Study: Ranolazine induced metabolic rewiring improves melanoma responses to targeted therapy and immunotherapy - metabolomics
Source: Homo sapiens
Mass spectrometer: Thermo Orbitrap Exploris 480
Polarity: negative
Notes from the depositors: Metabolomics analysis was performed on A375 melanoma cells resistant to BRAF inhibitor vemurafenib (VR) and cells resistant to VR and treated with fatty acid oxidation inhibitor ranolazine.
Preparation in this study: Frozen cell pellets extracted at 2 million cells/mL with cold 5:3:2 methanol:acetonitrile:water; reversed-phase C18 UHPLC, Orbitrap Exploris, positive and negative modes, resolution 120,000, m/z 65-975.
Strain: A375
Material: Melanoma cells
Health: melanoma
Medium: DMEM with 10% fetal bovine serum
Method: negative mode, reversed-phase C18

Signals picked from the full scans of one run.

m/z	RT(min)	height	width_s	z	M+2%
158.939	2.61	1.4e6	5	-	-
327.233	2.62	2.6e6	2	1	-
98.395	2.64	2.7e6	1	-	-
114.934	2.65	1.3e6	1	-	-
116.929	2.66	3.2e7	2	1	3
311.169	2.66	2.0e6	10	1	-
158.939	2.66	1.5e6	3	-	-
98.395	2.66	5.8e6	1	-	-
117.929	2.67	4.0e6	9	-	-
98.506	2.67	3.7e6	2	-	-
114.934	2.67	1.8e6	2	-	-
297.153	2.67	8.3e5	9	-	-
885.549	2.67	1.4e8	3	1	16
339.200	2.67	1.2e6	9	1	-
98.618	2.67	1.1e6	2	-	-
98.395	2.68	7.3e6	2	-	-
773.534	2.68	1.0e6	4	1	-
98.506	2.68	3.1e6	1	-	-
325.184	2.69	1.9e6	10	1	-
536.381	2.69	1.3e6	32	-	-
366.269	2.69	1.1e6	28	-	-
112.986	2.69	7.9e5	8	-	-
265.148	2.69	7.3e5	10	-	-
116.929	2.69	3.3e7	1	-	-
117.929	2.69	4.0e6	2	1	-
351.231	2.69	7.5e5	2	1	42
341.270	2.70	1.1e6	2	1	-
227.202	2.71	1.1e7	2	1	1
911.565	2.71	6.2e6	3	1	16
557.497	2.71	2.1e6	2	1	7
367.262	2.71	1.9e6	31	1	-
365.265	2.71	5.4e6	30	-	-
719.487	2.71	4.0e6	4	1	10
303.233	2.71	2.6e6	2	1	-
693.471	2.71	1.2e6	3	1	10
117.929	2.73	3.5e6	1	-	-
116.929	2.74	3.0e7	1	-	-
134.895	2.74	2.1e6	1	-	-
329.249	2.74	1.8e6	2	1	-
118.927	2.74	8.4e5	9	-	-
116.929	2.74	2.5e7	3	-	-
117.929	2.74	2.7e6	1	-	-
861.550	2.75	2.9e6	10	1	17
745.503	2.75	2.6e6	8	-	-
253.217	2.75	1.8e6	3	1	-
835.534	2.77	1.2e6	6	1	-
114.934	2.78	1.3e6	2	-	-
134.895	2.78	2.0e6	2	-	-
158.939	2.78	1.4e6	2	1	-
112.986	2.78	8.2e5	14	-	-
136.892	2.78	7.5e5	2	-	-
114.934	2.79	8.9e5	1	-	-
134.895	2.80	1.4e6	1	-	-
510.365	2.80	1.0e6	22	-	-
117.929	2.81	2.9e6	5	-	-
134.895	2.81	2.4e6	2	-	-
141.017	2.81	1.9e6	5	1	-
279.233	2.81	1.3e6	2	1	-
116.929	2.81	2.2e7	1	-	-
158.939	2.82	1.4e6	1	1	4
417.322	2.82	2.0e6	10	-	-
116.929	2.83	2.4e7	1	-	-
509.362	2.83	3.3e6	20	-	-
241.217	2.83	2.7e6	2	-	-
158.939	2.83	1.6e6	3	1	4
511.358	2.83	1.3e6	16	1	-
393.278	2.83	1.0e6	10	1	32
136.892	2.83	7.1e5	2	-	-
299.259	2.85	8.7e5	2	1	-
227.401	2.85	1.1e6	4	-	-
389.291	2.86	2.7e8	3	1	3
97.323	2.86	9.3e5	3	-	-
473.385	2.86	8.4e5	2	1	-
533.352	2.86	8.1e5	2	1	-
365.246	2.86	7.4e7	4	1	33
375.275	2.86	4.6e7	3	1	3
659.547	2.86	1.2e7	1	1	10
429.195	2.86	6.5e6	2	1	5
766.539	2.86	5.0e6	2	1	11
742.540	2.86	4.5e6	3	1	11
255.233	2.86	4.1e6	2	1	-
748.529	2.86	3.7e6	2	1	-
722.513	2.86	3.1e6	2	1	9
746.513	2.86	2.6e6	3	1	-
716.524	2.86	2.4e6	3	1	9
790.539	2.86	2.3e6	2	1	-
750.545	2.86	2.1e6	2	1	13
764.524	2.86	1.9e6	2	1	-
774.545	2.86	1.6e6	2	1	24
792.556	2.86	1.2e6	2	1	-
701.522	2.86	1.0e6	1	1	-
714.508	2.86	9.6e5	2	1	-
740.524	2.86	9.6e5	3	1	-
372.276	2.86	8.7e5	3	1	-
738.508	2.86	8.2e5	2	1	-
227.398	2.86	7.5e5	2	-	-
772.528	2.86	7.4e5	3	1	-
557.479	2.86	7.1e5	2	1	-
202.079	2.87	2.1e6	4	1	-
128.010	2.87	1.6e6	5	-	-
